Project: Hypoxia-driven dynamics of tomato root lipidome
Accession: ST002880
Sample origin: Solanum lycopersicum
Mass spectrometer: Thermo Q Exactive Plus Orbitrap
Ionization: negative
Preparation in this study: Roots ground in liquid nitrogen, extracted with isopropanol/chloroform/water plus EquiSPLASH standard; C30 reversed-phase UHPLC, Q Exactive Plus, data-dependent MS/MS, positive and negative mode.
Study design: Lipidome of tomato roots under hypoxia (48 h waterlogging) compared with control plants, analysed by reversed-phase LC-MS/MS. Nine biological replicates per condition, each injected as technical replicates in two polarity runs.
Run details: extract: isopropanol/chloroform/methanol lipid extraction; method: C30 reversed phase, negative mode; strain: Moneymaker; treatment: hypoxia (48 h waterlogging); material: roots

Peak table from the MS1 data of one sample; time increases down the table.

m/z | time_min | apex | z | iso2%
163.0238 | 0.94 | 3.2e5 | - | -
112.9463 | 0.94 | 1.7e5 | - | -
117.0179 | 0.94 | 1.2e5 | - | -
410.0753 | 0.94 | 1.1e5 | - | -
185.0447 | 0.94 | 7.1e4 | - | -
262.0931 | 0.94 | 6.9e4 | - | -
112.9895 | 0.94 | 6.8e4 | - | -
112.9799 | 0.97 | 1.9e5 | - | -
157.0496 | 0.97 | 1.9e5 | - | -
235.0608 | 0.97 | 1.5e5 | - | -
112.0027 | 0.97 | 1.0e5 | - | -
172.0606 | 0.97 | 1.0e5 | - | -
289.1296 | 0.97 | 8.4e4 | - | -
189.1124 | 0.99 | 4.1e5 | - | -
181.0498 | 0.99 | 3.6e5 | - | -
130.9429 | 0.99 | 3.6e5 | - | -
407.1557 | 0.99 | 3.5e5 | - | -
243.1235 | 0.99 | 3.5e5 | - | -
203.1282 | 0.99 | 3.5e5 | - | -
172.0242 | 0.99 | 3.5e5 | - | -
265.1194 | 0.99 | 3.3e5 | - | -
213.0764 | 0.99 | 3.2e5 | - | -
147.0651 | 0.99 | 3.2e5 | - | -
159.0288 | 0.99 | 3.1e5 | - | -
149.0233 | 0.99 | 3.0e5 | - | -
337.1507 | 0.99 | 2.9e5 | - | -
419.1562 | 0.99 | 2.9e5 | - | -
341.1970 | 0.99 | 2.9e5 | - | -
177.0548 | 0.99 | 2.8e5 | - | -
217.1077 | 0.99 | 2.6e5 | - | -
379.1613 | 0.99 | 2.6e5 | - | -
239.0922 | 0.99 | 2.5e5 | - | -
232.0824 | 0.99 | 2.5e5 | - | -
215.0920 | 0.99 | 2.4e5 | - | -
203.0555 | 0.99 | 2.4e5 | - | -
164.9465 | 0.99 | 2.3e5 | - | -
417.2135 | 0.99 | 2.3e5 | - | -
257.0818 | 0.99 | 2.3e5 | - | -
177.0185 | 0.99 | 2.3e5 | - | -
431.2289 | 0.99 | 2.3e5 | - | -
117.0543 | 0.99 | 2.2e5 | - | -
393.1772 | 0.99 | 2.1e5 | - | -
161.0809 | 0.99 | 2.1e5 | - | -
165.0547 | 0.99 | 2.1e5 | - | -
521.1243 | 0.99 | 2.1e5 | 1 | -
497.2242 | 0.99 | 2.0e5 | - | -
285.1344 | 0.99 | 2.0e5 | - | -
163.0391 | 0.99 | 1.9e5 | - | -
192.9957 | 0.99 | 1.9e5 | - | -
318.0621 | 0.99 | 1.8e5 | - | -
167.0340 | 0.99 | 1.7e5 | - | -
287.1433 | 0.99 | 1.7e5 | - | -
231.0871 | 0.99 | 1.7e5 | - | -
247.1185 | 0.99 | 1.6e5 | - | -
241.1078 | 0.99 | 1.5e5 | - | -
391.1615 | 0.99 | 1.4e5 | - | -
203.0919 | 0.99 | 1.4e5 | - | -
279.1348 | 0.99 | 1.3e5 | - | -
447.0950 | 0.99 | 1.3e5 | - | -
271.1190 | 0.99 | 1.2e5 | - | -
323.0986 | 0.99 | 1.2e5 | - | -
241.0718 | 0.99 | 1.2e5 | - | -
193.0498 | 0.99 | 1.2e5 | - | -
189.0760 | 0.99 | 1.2e5 | - | -
181.0246 | 0.99 | 1.2e5 | - | -
136.0391 | 0.99 | 1.1e5 | - | -
339.0869 | 0.99 | 1.1e5 | - | -
415.2337 | 0.99 | 1.1e5 | - | -
455.1920 | 0.99 | 1.1e5 | - | -
271.0605 | 0.99 | 1.1e5 | - | -
391.1251 | 0.99 | 1.1e5 | - | -
233.1027 | 0.99 | 1.1e5 | - | -
245.1030 | 0.99 | 1.0e5 | - | -
267.1240 | 0.99 | 1.0e5 | - | -
473.2025 | 0.99 | 1.0e5 | - | -
147.0440 | 0.99 | 9.9e4 | - | -
214.1080 | 0.99 | 9.6e4 | - | -
459.1869 | 0.99 | 9.6e4 | - | -
247.0457 | 0.99 | 9.3e4 | - | -
289.1659 | 0.99 | 9.3e4 | - | -
475.2183 | 0.99 | 9.0e4 | - | -
201.0761 | 0.99 | 9.0e4 | - | -
183.0654 | 0.99 | 8.6e4 | - | -
275.1504 | 0.99 | 8.5e4 | - | -
127.0387 | 0.99 | 7.8e4 | - | -
115.0387 | 0.99 | 7.8e4 | - | -
447.1505 | 0.99 | 6.5e4 | - | -
213.1127 | 1.02 | 4.9e5 | - | -
199.0969 | 1.02 | 4.7e5 | - | -
175.0967 | 1.02 | 4.5e5 | - | -
179.0341 | 1.02 | 4.1e5 | - | -
287.1502 | 1.02 | 3.8e5 | - | -
171.0653 | 1.02 | 3.3e5 | - | -
159.0652 | 1.02 | 3.2e5 | - | -
118.0285 | 1.02 | 3.2e5 | - | -
297.1707 | 1.02 | 3.1e5 | - | -
183.1019 | 1.02 | 3.0e5 | - | -
157.0860 | 1.02 | 2.8e5 | - | -
323.1864 | 1.02 | 2.7e5 | - | -
257.1395 | 1.02 | 2.6e5 | - | -
257.1031 | 1.02 | 2.5e5 | - | -
343.2127 | 1.02 | 2.5e5 | - | -
209.0815 | 1.02 | 2.5e5 | - | -
255.0664 | 1.02 | 2.3e5 | - | -
197.0812 | 1.02 | 2.2e5 | - | -
154.0134 | 1.02 | 2.2e5 | - | -
261.0981 | 1.02 | 2.1e5 | - | -
225.0553 | 1.02 | 2.1e5 | - | -
271.1552 | 1.02 | 2.0e5 | - | -
267.0875 | 1.02 | 2.0e5 | - | -
231.1235 | 1.02 | 1.9e5 | - | -
303.1450 | 1.02 | 1.9e5 | - | -
229.1078 | 1.02 | 1.9e5 | - | -
245.1393 | 1.02 | 1.8e5 | - | -
311.1867 | 1.02 | 1.8e5 | - | -
143.0702 | 1.02 | 1.8e5 | - | -
493.2290 | 1.02 | 1.7e5 | - | -
279.1601 | 1.02 | 1.7e5 | - | -
345.2283 | 1.02 | 1.7e5 | - | -
299.1863 | 1.02 | 1.7e5 | - | -
273.1710 | 1.02 | 1.7e5 | - | -
487.2186 | 1.02 | 1.7e5 | - | -
285.1708 | 1.02 | 1.6e5 | - | -
238.0718 | 1.02 | 1.5e5 | - | -
551.2342 | 1.02 | 1.5e5 | - | -
259.1187 | 1.02 | 1.4e5 | - | -
168.0292 | 1.02 | 1.4e5 | - | -
231.1598 | 1.02 | 1.3e5 | - | -
155.0703 | 1.02 | 1.3e5 | - | -
259.1550 | 1.02 | 1.3e5 | - | -
273.1345 | 1.02 | 1.3e5 | - | -
285.0769 | 1.02 | 1.2e5 | - | -
301.2021 | 1.02 | 1.2e5 | - | -
353.1607 | 1.02 | 1.2e5 | - | -
281.1394 | 1.02 | 1.2e5 | - | -
313.2022 | 1.02 | 1.1e5 | - | -
357.1922 | 1.02 | 1.1e5 | - | -
161.0445 | 1.02 | 1.1e5 | - | -
179.0704 | 1.02 | 1.0e5 | - | -
287.1864 | 1.02 | 9.8e4 | - | -
447.1877 | 1.02 | 9.6e4 | - | -
355.1762 | 1.02 | 9.5e4 | - | -
435.1873 | 1.02 | 9.5e4 | - | -
197.1176 | 1.02 | 9.4e4 | - | -
297.1346 | 1.02 | 9.3e4 | - | -
162.0186 | 1.02 | 9.3e4 | - | -
195.0655 | 1.02 | 8.9e4 | - | -
301.1294 | 1.02 | 8.8e4 | - | -
463.2185 | 1.02 | 8.2e4 | - | -
569.2448 | 1.02 | 7.2e4 | - | -
207.1021 | 1.02 | 7.0e4 | - | -
122.0234 | 1.02 | 6.6e4 | - | -
449.2026 | 1.02 | 5.5e4 | - | -
283.1551 | 1.05 | 3.3e5 | - | -
105.0179 | 1.05 | 3.1e5 | - | -
207.0657 | 1.05 | 2.7e5 | - | -
217.1440 | 1.05 | 1.9e5 | - | -
363.1664 | 1.05 | 1.9e5 | - | -
141.0446 | 1.05 | 1.6e5 | - | -
346.0758 | 1.05 | 1.3e5 | - | -
639.3752 | 1.05 | 1.3e5 | - | -
256.1919 | 1.05 | 1.0e5 | - | -
219.1234 | 1.05 | 8.9e4 | - | -
253.0507 | 1.05 | 8.6e4 | - | -
263.1289 | 1.05 | 8.0e4 | - | -
321.1710 | 1.05 | 7.5e4 | - | -
241.1444 | 1.07 | 5.0e5 | 1 | -
131.9143 | 1.07 | 3.8e5 | - | -
152.0342 | 1.07 | 3.1e5 | - | -
199.1333 | 1.07 | 2.2e5 | - | -
366.0983 | 1.07 | 1.9e5 | - | -
135.0286 | 1.07 | 1.8e5 | - | -
251.0172 | 1.07 | 1.8e5 | - | -
331.1222 | 1.07 | 1.8e5 | - | -
185.1175 | 1.07 | 1.7e5 | - | -
271.0977 | 1.07 | 1.4e5 | - | -
248.1656 | 1.07 | 1.1e5 | - | -
347.1713 | 1.07 | 9.9e4 | - | -
158.9811 | 1.07 | 8.7e4 | - | -
159.0386 | 1.07 | 8.5e4 | - | -
265.0507 | 1.07 | 7.7e4 | - | -
269.1758 | 1.10 | 1.4e5 | - | -
277.1444 | 1.10 | 1.2e5 | - | -
166.0500 | 1.10 | 1.0e5 | - | -
299.1501 | 1.13 | 4.1e5 | - | -
243.1600 | 1.13 | 3.8e5 | - | -
295.1551 | 1.13 | 3.4e5 | 1 | -
298.1660 | 1.13 | 2.5e5 | - | -
392.0936 | 1.13 | 2.4e5 | - | -
421.2082 | 1.13 | 2.3e5 | - | -
213.1491 | 1.13 | 1.9e5 | - | -
281.0646 | 1.13 | 1.8e5 | - | -
344.1714 | 1.13 | 1.7e5 | - | -
209.1541 | 1.13 | 1.6e5 | - | -
423.1639 | 1.13 | 1.6e5 | - | -
307.0798 | 1.13 | 1.3e5 | - | -
146.9224 | 1.13 | 1.2e5 | - | -
283.1915 | 1.13 | 1.2e5 | - | -
211.1334 | 1.13 | 1.1e5 | - | -
296.1503 | 1.13 | 1.0e5 | - | -
257.0851 | 1.13 | 9.7e4 | - | -
239.1649 | 1.13 | 7.8e4 | - | -
158.9092 | 1.13 | 7.7e4 | - | -
399.2025 | 1.15 | 3.9e5 | - | -
561.3415 | 1.15 | 3.2e5 | - | -
360.2757 | 1.15 | 2.9e5 | - | -
329.1522 | 1.15 | 2.8e5 | 1 | 36
257.1757 | 1.15 | 2.6e5 | - | -
325.1659 | 1.15 | 2.5e5 | - | -
271.1913 | 1.15 | 2.5e5 | - | -
101.0593 | 1.15 | 2.5e5 | - | -
625.3592 | 1.15 | 2.1e5 | - | -
207.1385 | 1.15 | 1.9e5 | - | -
307.1915 | 1.15 | 1.8e5 | - | -
285.2071 | 1.15 | 1.8e5 | - | -
287.2228 | 1.15 | 1.7e5 | - | -
223.1698 | 1.15 | 1.7e5 | - | -
357.2283 | 1.15 | 1.6e5 | - | -
435.2236 | 1.15 | 1.5e5 | - | -
341.1605 | 1.15 | 1.5e5 | - | -
225.1492 | 1.15 | 1.3e5 | - | -
318.1921 | 1.15 | 1.2e5 | - | -
245.1757 | 1.15 | 1.2e5 | - | -
319.1762 | 1.15 | 1.1e5 | - | -
355.2127 | 1.15 | 1.1e5 | - | -
377.1817 | 1.15 | 9.8e4 | - | -
227.1649 | 1.15 | 6.9e4 | - | -
295.1912 | 1.15 | 5.8e4 | - | -
313.2385 | 1.18 | 3.2e5 | - | -
201.1489 | 1.18 | 3.1e5 | - | -
194.0815 | 1.18 | 3.0e5 | - | -
195.1383 | 1.18 | 2.6e5 | - | -
193.8148 | 1.18 | 2.4e5 | - | -
281.1757 | 1.18 | 2.1e5 | - | -
345.1556 | 1.18 | 1.6e5 | - | -
215.1647 | 1.18 | 1.6e5 | - | -
242.0821 | 1.18 | 1.6e5 | - | -
249.1493 | 1.18 | 9.6e4 | - | -
297.2071 | 1.18 | 6.2e4 | - | -
159.0394 | 1.18 | 6.1e4 | - | -
122.8969 | 1.21 | 4.4e5 | - | -
257.8191 | 1.21 | 4.2e5 | - | -
201.8014 | 1.21 | 3.6e5 | - | -
153.8674 | 1.21 | 3.2e5 | - | -
155.8645 | 1.21 | 2.5e5 | - | -
291.1370 | 1.21 | 2.4e5 | - | -
169.8625 | 1.21 | 2.1e5 | - | -
381.1531 | 1.21 | 1.9e5 | - | -
454.0174 | 1.21 | 1.8e5 | - | -
132.8989 | 1.21 | 1.8e5 | - | -
215.0839 | 1.21 | 1.7e5 | - | -
303.9727 | 1.21 | 1.6e5 | - | -
363.2024 | 1.21 | 1.6e5 | - | -
169.8331 | 1.21 | 1.2e5 | - | -
171.8596 | 1.21 | 1.1e5 | - | -
277.8745 | 1.21 | 1.0e5 | - | -
412.0837 | 1.21 | 8.3e4 | - | -
132.8666 | 1.21 | 8.1e4 | - | -
418.0406 | 1.21 | 7.8e4 | - | -
278.0252 | 1.21 | 7.5e4 | - | -
367.0851 | 1.21 | 6.7e4 | - | -
135.9012 | 1.21 | 6.2e4 | - | -
420.0380 | 1.21 | 5.5e4 | - | -
135.8935 | 1.23 | 3.7e5 | - | -
255.8221 | 1.23 | 3.6e5 | - | -
369.1530 | 1.23 | 3.6e5 | - | -
205.8390 | 1.23 | 3.6e5 | - | -
660.3426 | 1.23 | 3.5e5 | 1 | -
207.8362 | 1.23 | 3.3e5 | - | -
179.8914 | 1.23 | 3.2e5 | - | -
237.1494 | 1.23 | 2.7e5 | - | -
293.8697 | 1.23 | 2.4e5 | 1 | 40
170.8323 | 1.23 | 2.2e5 | - | -
130.9277 | 1.23 | 2.1e5 | - | -
334.1658 | 1.23 | 2.0e5 | - | -
167.8331 | 1.23 | 1.8e5 | - | -
168.8352 | 1.23 | 1.6e5 | - | -
359.2076 | 1.23 | 1.5e5 | - | -
181.8885 | 1.23 | 1.4e5 | - | -
239.0669 | 1.23 | 1.3e5 | - | -
312.7691 | 1.23 | 1.3e5 | - | -
172.8291 | 1.23 | 1.2e5 | - | -
314.7659 | 1.23 | 1.1e5 | - | -
209.8332 | 1.23 | 1.1e5 | - | -
137.8906 | 1.23 | 1.0e5 | - | -
397.1480 | 1.23 | 8.6e4 | - | -
688.3708 | 1.23 | 8.5e4 | - | -
150.8884 | 1.23 | 8.3e4 | - | -
288.0308 | 1.23 | 8.2e4 | - | -
509.1642 | 1.23 | 5.9e4 | - | -
163.8963 | 1.26 | 2.1e5 | - | -
540.1172 | 1.26 | 6.9e4 | - | -
539.1101 | 1.26 | 6.6e4 | - | -
165.8934 | 1.26 | 6.2e4 | - | -
100.9245 | 1.34 | 4.3e5 | - | -
115.8800 | 1.34 | 6.4e4 | - | -
144.8672 | 1.34 | 5.4e4 | - | -
199.8503 | 1.37 | 4.6e5 | 1 | 14
117.9177 | 1.37 | 3.6e5 | - | -
350.0464 | 1.37 | 3.4e5 | 1 | -
200.8581 | 1.37 | 3.1e5 | - | -
394.0792 | 1.37 | 1.2e5 | - | -
171.9460 | 1.37 | 7.9e4 | - | -
213.9181 | 1.37 | 6.3e4 | - | -
454.1300 | 1.37 | 6.2e4 | - | -
193.9308 | 1.37 | 6.1e4 | - | -
481.2020 | 1.37 | 5.5e4 | - | -
187.9410 | 1.37 | 5.5e4 | - | -
173.9252 | 1.39 | 4.4e5 | - | -
305.0486 | 1.39 | 1.5e5 | - | -
112.9807 | 1.39 | 8.4e4 | - | -
213.9103 | 1.39 | 6.5e4 | - | -
159.0652 | 1.42 | 4.7e5 | - | -
163.0238 | 1.42 | 2.2e5 | - | -
128.0340 | 1.42 | 1.6e5 | - | -
112.9974 | 1.42 | 1.4e5 | - | -
134.0459 | 1.42 | 9.7e4 | - | -
365.0730 | 1.42 | 9.2e4 | - | -
286.0513 | 1.42 | 7.9e4 | - | -
207.0504 | 1.42 | 6.1e4 | - | -
287.9036 | 1.42 | 6.0e4 | - | -
257.9084 | 1.45 | 1.8e5 | - | -
417.8758 | 1.45 | 9.9e4 | 1 | -
258.0567 | 1.45 | 9.8e4 | - | -
115.9244 | 1.45 | 7.2e4 | - | -
257.0486 | 1.47 | 4.7e5 | 1 | -
144.9160 | 1.50 | 1.2e5 | - | -
267.1965 | 1.50 | 7.1e4 | - | -
160.9173 | 1.53 | 3.8e5 | - | -
130.9277 | 1.53 | 2.2e5 | - | -
117.9237 | 1.53 | 1.3e5 | - | -
229.1806 | 1.53 | 9.8e4 | - | -
340.8595 | 1.53 | 6.7e4 | - | -
235.9258 | 1.55 | 1.8e5 | - | -
397.2266 | 1.55 | 1.8e5 | 1 | -
180.9725 | 1.55 | 1.0e5 | - | -
148.9379 | 1.55 | 8.6e4 | - | -
206.9721 | 1.55 | 8.0e4 | - | -
256.9062 | 1.55 | 7.7e4 | - | -
688.3738 | 1.61 | 9.0e4 | - | -
325.1843 | 1.63 | 4.6e5 | 1 | 8
117.9177 | 1.63 | 4.4e5 | - | -
249.1494 | 1.63 | 1.3e5 | - | -
295.2278 | 1.63 | 1.0e5 | 1 | -
604.3703 | 1.63 | 6.8e4 | 1 | -
441.2526 | 1.63 | 6.6e4 | - | -
393.1043 | 1.63 | 5.6e4 | - | -
130.9277 | 1.65 | 3.6e5 | - | -
562.3149 | 1.65 | 2.9e5 | 1 | -
221.1542 | 1.65 | 2.3e5 | 1 | -
316.0619 | 1.65 | 2.2e5 | 1 | -
113.0232 | 1.65 | 1.2e5 | - | -
315.2540 | 1.65 | 1.1e5 | - | -
128.9272 | 1.65 | 7.2e4 | - | -
116.9678 | 1.65 | 6.2e4 | - | -
114.9327 | 1.67 | 4.5e5 | - | -
309.1743 | 1.67 | 3.8e5 | - | -
474.2626 | 1.67 | 3.1e5 | 1 | -
291.1604 | 1.67 | 2.9e5 | 1 | 28
134.9205 | 1.67 | 1.8e5 | - | -
147.9200 | 1.67 | 1.7e5 | - | -
271.0644 | 1.67 | 1.7e5 | 1 | -
297.1707 | 1.67 | 1.7e5 | - | -
117.9238 | 1.67 | 1.5e5 | - | -
115.9603 | 1.67 | 1.3e5 | - | -
144.9282 | 1.67 | 1.2e5 | - | -
144.9795 | 1.67 | 1.1e5 | - | -
115.9229 | 1.67 | 1.1e5 | - | -
158.9813 | 1.67 | 1.0e5 | - | -
415.3178 | 1.67 | 7.5e4 | - | -
116.9312 | 1.67 | 6.3e4 | - | -
176.9123 | 1.67 | 5.8e4 | - | -
115.9249 | 1.72 | 6.2e4 | - | -
130.9277 | 1.74 | 3.1e5 | - | -
351.0906 | 1.74 | 2.2e5 | - | -
115.8785 | 1.74 | 1.4e5 | - | -
115.9149 | 1.74 | 1.2e5 | - | -
144.8650 | 1.74 | 1.1e5 | - | -
112.9448 | 1.74 | 9.6e4 | - | -
146.9376 | 1.74 | 7.6e4 | - | -
393.2497 | 1.74 | 7.6e4 | - | -
375.1846 | 1.74 | 5.4e4 | - | -
380.0931 | 1.76 | 9.9e4 | - | -
159.0389 | 1.76 | 8.8e4 | - | -
271.2279 | 1.78 | 5.6e4 | 1 | -
160.9782 | 1.79 | 1.7e5 | - | -
216.8532 | 1.79 | 8.9e4 | - | -
293.2118 | 1.82 | 8.8e4 | - | -
159.9778 | 1.84 | 4.7e5 | - | -
160.9728 | 1.84 | 4.2e5 | - | -
134.9205 | 1.84 | 1.7e5 | - | -
148.9177 | 1.84 | 1.4e5 | - | -
102.9305 | 1.84 | 1.3e5 | - | -
112.9883 | 1.84 | 9.9e4 | - | -
148.9379 | 1.84 | 8.5e4 | - | -
520.3124 | 1.84 | 8.0e4 | - | -
128.9272 | 1.84 | 7.7e4 | - | -
158.9689 | 1.84 | 7.1e4 | - | -
243.1963 | 1.84 | 6.2e4 | - | -
277.1444 | 1.84 | 6.0e4 | - | -
